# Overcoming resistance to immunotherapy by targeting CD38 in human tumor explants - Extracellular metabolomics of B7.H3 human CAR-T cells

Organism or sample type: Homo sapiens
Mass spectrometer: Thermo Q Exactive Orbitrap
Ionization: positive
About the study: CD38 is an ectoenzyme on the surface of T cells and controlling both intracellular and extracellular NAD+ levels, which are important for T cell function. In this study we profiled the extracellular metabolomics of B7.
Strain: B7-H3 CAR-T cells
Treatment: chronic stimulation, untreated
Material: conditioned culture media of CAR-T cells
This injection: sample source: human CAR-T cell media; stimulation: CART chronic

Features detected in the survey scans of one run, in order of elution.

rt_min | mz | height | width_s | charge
0.08 | 73.076 | 2.2e6 | 25 | -
0.08 | 126.103 | 7.2e5 | 8 | -
0.08 | 111.092 | 5.6e5 | 5 | -
0.08 | 153.114 | 3.8e5 | 10 | -
0.14 | 85.076 | 2.9e6 | 5 | -
0.14 | 103.087 | 1.2e6 | 5 | -
0.28 | 98.071 | 2.1e6 | 6 | 1
0.28 | 101.071 | 8.3e5 | 7 | -
0.30 | 137.082 | 2.7e6 | 5 | 1
0.30 | 151.098 | 1.4e6 | 5 | -
0.30 | 154.098 | 1.3e6 | 5 | -
0.30 | 179.093 | 1.3e6 | 5 | -
0.30 | 193.109 | 9.7e5 | 5 | -
0.30 | 155.093 | 8.9e5 | 5 | -
0.30 | 117.066 | 8.6e5 | 5 | -
0.30 | 123.067 | 7.3e5 | 5 | -
0.30 | 141.077 | 6.2e5 | 5 | -
0.30 | 169.109 | 6.2e5 | 5 | -
0.30 | 220.119 | 6.2e5 | 5 | -
0.30 | 115.087 | 6.0e5 | 6 | -
0.30 | 194.104 | 5.9e5 | 5 | -
0.30 | 145.097 | 5.6e5 | 6 | -
0.30 | 142.061 | 5.1e5 | 5 | -
0.30 | 206.104 | 4.9e5 | 5 | -
0.30 | 131.082 | 4.9e5 | 5 | -
0.30 | 144.113 | 4.8e5 | 5 | -
0.30 | 197.104 | 4.8e5 | 5 | -
0.30 | 209.104 | 4.7e5 | 5 | -
0.30 | 208.120 | 4.6e5 | 5 | -
0.30 | 195.088 | 4.6e5 | 5 | -
0.30 | 232.119 | 4.5e5 | 5 | -
0.30 | 183.088 | 3.9e5 | 5 | -
0.30 | 124.051 | 3.9e5 | 5 | -
0.30 | 218.104 | 3.6e5 | 5 | -
0.30 | 223.119 | 3.4e5 | 5 | -
0.40 | 85.076 | 1.3e6 | 5 | -
0.40 | 103.087 | 5.4e5 | 5 | -
0.60 | 85.076 | 1.7e6 | 5 | -
0.60 | 126.103 | 6.2e5 | 5 | -
0.60 | 103.087 | 6.0e5 | 5 | -
0.66 | 97.076 | 9.6e5 | 6 | -
0.66 | 117.066 | 6.3e5 | 6 | -
0.85 | 85.076 | 7.9e5 | 5 | -
0.85 | 103.087 | 3.4e5 | 7 | -
0.87 | 137.082 | 3.3e6 | 5 | 1
0.87 | 140.082 | 2.7e6 | 7 | 1
0.87 | 98.071 | 2.2e6 | 12 | 1
0.87 | 122.071 | 1.8e6 | 6 | -
0.87 | 151.098 | 1.8e6 | 5 | -
0.87 | 110.071 | 1.6e6 | 7 | -
0.87 | 179.093 | 1.5e6 | 6 | -
0.87 | 154.098 | 1.4e6 | 8 | -
0.87 | 136.087 | 1.3e6 | 7 | -
0.87 | 152.082 | 1.3e6 | 12 | -
0.87 | 167.093 | 1.1e6 | 5 | -
0.87 | 117.066 | 1.1e6 | 6 | -
0.87 | 138.066 | 1.1e6 | 13 | -
0.87 | 193.109 | 1.1e6 | 6 | -
0.87 | 163.098 | 1.1e6 | 8 | -
0.87 | 149.082 | 1.0e6 | 8 | -
0.87 | 155.093 | 1.0e6 | 6 | -
0.87 | 170.093 | 1.0e6 | 8 | -
0.87 | 101.071 | 9.7e5 | 8 | -
0.87 | 113.071 | 9.0e5 | 11 | -
0.87 | 139.098 | 8.7e5 | 10 | -
0.87 | 181.109 | 8.3e5 | 8 | -
0.87 | 165.077 | 8.0e5 | 10 | -
0.87 | 123.067 | 7.9e5 | 7 | -
0.87 | 141.077 | 7.5e5 | 6 | -
0.87 | 168.113 | 7.5e5 | 11 | -
0.87 | 220.119 | 7.4e5 | 5 | -
0.87 | 175.098 | 7.2e5 | 8 | -
0.87 | 165.114 | 7.0e5 | 14 | -
0.87 | 164.082 | 7.0e5 | 7 | -
0.87 | 126.103 | 7.0e5 | 8 | -
0.87 | 197.104 | 6.8e5 | 6 | -
0.87 | 206.104 | 6.8e5 | 5 | -
0.87 | 169.109 | 6.7e5 | 8 | -
0.87 | 194.104 | 6.7e5 | 5 | -
0.87 | 202.109 | 6.5e5 | 6 | -
0.87 | 191.093 | 6.4e5 | 6 | -
0.87 | 164.093 | 6.4e5 | 10 | -
0.87 | 138.103 | 6.4e5 | 7 | -
0.87 | 176.093 | 6.3e5 | 10 | -
0.87 | 153.077 | 6.3e5 | 11 | -
0.87 | 142.098 | 6.2e5 | 6 | -
0.87 | 209.104 | 6.2e5 | 5 | -
0.87 | 142.061 | 6.1e5 | 6 | -
0.87 | 150.103 | 6.1e5 | 7 | -
0.87 | 195.088 | 6.1e5 | 5 | -
0.87 | 182.093 | 6.0e5 | 12 | -
0.87 | 208.120 | 6.0e5 | 6 | -
0.87 | 145.097 | 6.0e5 | 12 | -
0.87 | 205.109 | 5.7e5 | 6 | -
0.87 | 183.088 | 5.4e5 | 6 | -
0.87 | 177.114 | 5.4e5 | 5 | -
0.87 | 131.082 | 5.1e5 | 6 | -
0.87 | 148.087 | 5.1e5 | 8 | -
0.87 | 178.109 | 5.0e5 | 8 | -
0.87 | 124.051 | 4.9e5 | 5 | -
0.87 | 141.066 | 4.8e5 | 14 | -
0.87 | 232.119 | 4.7e5 | 6 | -
0.87 | 218.104 | 4.4e5 | 6 | -
0.87 | 211.119 | 4.4e5 | 5 | -
0.87 | 150.066 | 4.2e5 | 13 | -
0.87 | 236.114 | 4.1e5 | 6 | -
0.87 | 178.098 | 4.0e5 | 12 | -
0.87 | 144.077 | 4.0e5 | 7 | -
0.87 | 204.125 | 3.9e5 | 5 | -
0.87 | 189.114 | 3.8e5 | 6 | -
0.87 | 217.120 | 3.8e5 | 5 | -
0.87 | 177.077 | 3.8e5 | 6 | -
0.87 | 161.082 | 3.7e5 | 12 | -
0.87 | 234.135 | 3.7e5 | 5 | -
0.87 | 180.088 | 3.6e5 | 8 | -
0.87 | 221.104 | 3.5e5 | 5 | -
0.87 | 223.119 | 3.5e5 | 8 | -
1.29 | 211.181 | 4.7e5 | 67 | -
1.43 | 144.982 | 4.3e5 | 113 | -
1.51 | 137.082 | 1.1e6 | 5 | -
1.53 | 98.071 | 1.4e6 | 5 | -
1.53 | 85.076 | 6.5e5 | 5 | -
1.53 | 103.087 | 3.5e5 | 5 | -
1.61 | 638.337 | 3.4e6 | 8 | 1
1.61 | 680.480 | 3.3e6 | 10 | 1
1.61 | 663.454 | 3.0e6 | 10 | 1
1.61 | 637.306 | 1.9e6 | 9 | 1
1.61 | 621.311 | 1.7e6 | 8 | 1
1.61 | 934.641 | 1.4e6 | 9 | 1
1.61 | 119.085 | 8.4e5 | 5 | -
1.61 | 702.213 | 7.0e5 | 10 | 1
1.61 | 554.176 | 6.8e5 | 10 | 1
1.61 | 548.302 | 5.2e5 | 9 | 1
1.61 | 776.232 | 5.1e5 | 12 | 1
1.61 | 531.275 | 4.7e5 | 10 | 1
1.61 | 413.267 | 4.0e5 | 9 | 1
1.63 | 684.203 | 2.0e6 | 13 | 1
1.63 | 610.184 | 1.2e6 | 12 | 1
1.63 | 758.222 | 1.0e6 | 15 | 1
1.63 | 801.553 | 1.0e6 | 10 | 1
1.63 | 834.601 | 9.7e5 | 14 | 1
1.63 | 463.131 | 3.7e5 | 10 | 1
1.63 | 504.324 | 3.4e5 | 12 | -
1.63 | 850.251 | 3.4e5 | 12 | 1
1.65 | 808.585 | 1.6e6 | 14 | 1
1.65 | 760.585 | 1.2e6 | 15 | 1
1.65 | 810.600 | 1.0e6 | 14 | 1
1.65 | 371.352 | 9.3e5 | 13 | 1
1.65 | 371.101 | 8.1e5 | 13 | 1
1.65 | 832.586 | 5.3e5 | 14 | 1
1.67 | 486.347 | 1.6e6 | 14 | 1
1.67 | 297.082 | 8.2e5 | 13 | -
1.67 | 758.569 | 8.0e5 | 13 | 1
1.67 | 223.064 | 7.2e5 | 16 | -
1.67 | 369.352 | 6.9e5 | 15 | 1
1.67 | 389.112 | 6.9e5 | 13 | 1
1.69 | 628.183 | 2.3e6 | 13 | 1
1.69 | 786.601 | 1.4e6 | 14 | 1
1.69 | 714.606 | 1.2e6 | 9 | 1
1.69 | 806.570 | 7.5e5 | 13 | 1
1.69 | 566.303 | 6.7e5 | 14 | 1
1.69 | 784.585 | 5.9e5 | 14 | 1
1.69 | 782.569 | 5.8e5 | 15 | 1
1.69 | 701.559 | 5.6e5 | 13 | 1
1.69 | 836.615 | 5.1e5 | 14 | -
1.69 | 388.379 | 4.6e5 | 15 | -
1.69 | 584.243 | 4.6e5 | 12 | -
1.69 | 450.380 | 4.4e5 | 14 | -
1.69 | 811.668 | 3.5e5 | 14 | 1
1.71 | 399.251 | 1.3e6 | 13 | 1
1.71 | 355.284 | 7.5e5 | 14 | 1
1.71 | 390.321 | 4.8e5 | 14 | -
1.71 | 812.615 | 3.6e5 | 15 | 1
1.71 | 438.379 | 3.4e5 | 17 | -
1.73 | 343.154 | 1.4e6 | 14 | 1
1.73 | 686.574 | 1.1e6 | 10 | 1
1.73 | 422.348 | 8.6e5 | 16 | 1
1.73 | 703.575 | 7.8e5 | 16 | 1
1.73 | 357.147 | 5.8e5 | 15 | -
1.73 | 373.295 | 4.8e5 | 14 | -
1.73 | 343.132 | 4.1e5 | 10 | -
1.73 | 432.269 | 3.8e5 | 13 | -
1.73 | 743.279 | 3.4e5 | 15 | 1
1.74 | 460.270 | 2.6e6 | 15 | 1
1.74 | 98.071 | 1.5e6 | 5 | -
1.74 | 473.265 | 1.3e6 | 15 | 1
1.74 | 85.076 | 1.2e6 | 6 | -
1.74 | 397.201 | 1.1e6 | 16 | 1
1.74 | 295.118 | 1.0e6 | 16 | 1
1.74 | 487.281 | 8.9e5 | 6 | 1
1.74 | 770.502 | 8.6e5 | 12 | 1
1.74 | 387.310 | 7.4e5 | 15 | 1
1.74 | 110.071 | 7.0e5 | 16 | -
1.74 | 101.071 | 7.0e5 | 6 | -
1.74 | 151.098 | 6.8e5 | 12 | -
1.74 | 442.211 | 6.6e5 | 14 | -
1.74 | 427.303 | 6.3e5 | 16 | -
1.74 | 452.285 | 5.5e5 | 14 | 1
1.74 | 415.235 | 5.3e5 | 12 | -
1.74 | 170.093 | 4.2e5 | 14 | -
